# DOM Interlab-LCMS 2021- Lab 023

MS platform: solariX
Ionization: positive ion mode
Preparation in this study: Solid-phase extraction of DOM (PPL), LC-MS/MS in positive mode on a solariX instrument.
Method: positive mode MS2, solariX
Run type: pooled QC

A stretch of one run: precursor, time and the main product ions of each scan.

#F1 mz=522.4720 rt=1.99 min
344.129,4; 343.125,29; 326.118,13; 325.115,100; 307.104,5; 289.093,4; 271.083,4; 181.072,3; 164.064,2; 163.061,25

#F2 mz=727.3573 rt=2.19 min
365.071,14; 364.067,100; 224.129,3; 182.034,6; 176.969,3; 152.058,5

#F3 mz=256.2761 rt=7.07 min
190.045,5; 158.008,4; 157.016,7; 156.012,100

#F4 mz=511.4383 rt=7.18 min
258.018,13; 257.026,11; 257.022,4; 256.022,100; 176.969,3; 157.016,11; 156.012,5

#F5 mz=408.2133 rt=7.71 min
288.049,10; 266.140,16; 256.022,31; 253.066,16; 236.058,14; 235.055,100; 204.036,21; 156.012,24

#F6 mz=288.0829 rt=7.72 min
235.055,100; 204.036,39; 156.012,48

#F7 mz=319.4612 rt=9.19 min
302.221,16; 301.218,76; 283.207,27; 274.226,18; 273.223,100; 256.216,15; 255.212,68; 193.123,15; 165.128,9; 149.061,13

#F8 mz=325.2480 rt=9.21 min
320.232,27; 319.229,100; 289.093,6; 273.223,9; 255.212,46; 227.181,5; 189.053,13; 176.969,6; 163.061,40

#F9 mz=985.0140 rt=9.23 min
806.393,9; 805.390,21; 650.226,9; 649.222,34; 643.336,26; 488.172,21; 487.168,100; 481.282,12; 325.115,55; 319.228,8

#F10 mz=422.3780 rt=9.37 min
329.028,7; 267.081,29; 266.074,6; 236.058,13; 235.055,100; 211.044,33; 167.071,34; 156.012,15

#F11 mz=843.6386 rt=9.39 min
424.082,3; 423.090,100; 422.086,39; 390.060,9; 267.081,14; 235.055,54; 167.071,6; 156.012,2

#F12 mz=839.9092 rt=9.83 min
664.380,6; 663.378,15; 471.340,4; 470.337,30; 469.334,100; 186.150,3; 176.970,4

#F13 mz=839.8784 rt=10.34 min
664.381,16; 663.378,40; 646.370,10; 645.367,27; 627.356,12; 488.348,35; 487.344,100; 470.337,19; 469.334,60; 279.806,6

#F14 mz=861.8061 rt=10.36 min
841.416,13; 839.411,19; 664.381,100; 664.361,12; 645.367,99; 469.334,13; 332.190,14; 287.134,32; 176.970,14

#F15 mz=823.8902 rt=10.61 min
649.390,3; 648.387,12; 647.385,31; 472.354,3; 471.350,9; 455.346,6; 454.343,35; 453.339,100; 215.796,3; 151.114,6

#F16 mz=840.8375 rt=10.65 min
825.422,6; 824.419,23; 823.416,46; 648.386,12; 647.382,33; 487.344,9; 471.350,25; 469.334,10; 454.342,31; 453.339,100

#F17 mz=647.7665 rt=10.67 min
455.346,6; 454.342,71; 453.339,100; 227.171,5; 176.969,4; 151.114,5

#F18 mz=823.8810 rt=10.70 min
649.389,2; 648.386,10; 647.382,26; 471.349,5; 455.346,5; 454.342,34; 453.339,100; 215.796,2; 151.114,5

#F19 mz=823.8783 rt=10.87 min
648.386,5; 647.383,13; 471.350,5; 455.346,5; 454.342,34; 453.339,100; 151.114,6

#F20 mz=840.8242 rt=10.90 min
824.419,12; 823.416,23; 648.386,8; 647.382,21; 455.354,5; 455.346,5; 454.342,87; 453.339,100; 227.171,7; 151.114,6

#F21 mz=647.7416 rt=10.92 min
455.353,6; 455.347,6; 454.342,32; 453.339,100; 176.970,5

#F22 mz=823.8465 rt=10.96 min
648.385,5; 647.382,14; 629.372,5; 611.361,6; 471.349,6; 455.346,6; 454.342,32; 453.339,100; 257.249,4; 151.114,5

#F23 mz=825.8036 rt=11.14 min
632.391,24; 631.388,58; 614.380,17; 613.377,39; 456.358,30; 455.354,100; 438.347,21; 437.344,77; 353.073,58; 275.146,23

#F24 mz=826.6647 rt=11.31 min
441.366,6; 440.363,28; 439.359,100; 371.084,14; 354.077,7; 353.073,57; 335.063,4; 317.052,5; 257.249,5; 191.180,4

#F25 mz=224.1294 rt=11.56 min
224.129,29; 209.013,49; 207.034,100; 176.969,28

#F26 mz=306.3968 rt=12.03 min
183.159,13; 182.155,100; 171.158,9; 170.155,88; 165.129,5; 153.128,15; 153.104,13; 151.113,6

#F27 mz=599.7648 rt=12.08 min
329.194,87; 307.211,20; 306.208,100; 295.211,8; 294.208,41; 182.155,5; 170.155,5; 153.104,3

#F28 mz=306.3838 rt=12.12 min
295.211,5; 294.208,8; 183.158,13; 182.155,100; 171.158,9; 170.155,92; 165.128,6; 153.128,24; 152.072,4; 151.113,10

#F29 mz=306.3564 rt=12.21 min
299.352,49; 182.155,100; 176.969,20; 170.155,84; 153.128,33; 153.104,35

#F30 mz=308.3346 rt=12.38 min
185.174,12; 184.171,100; 172.171,11; 153.128,8
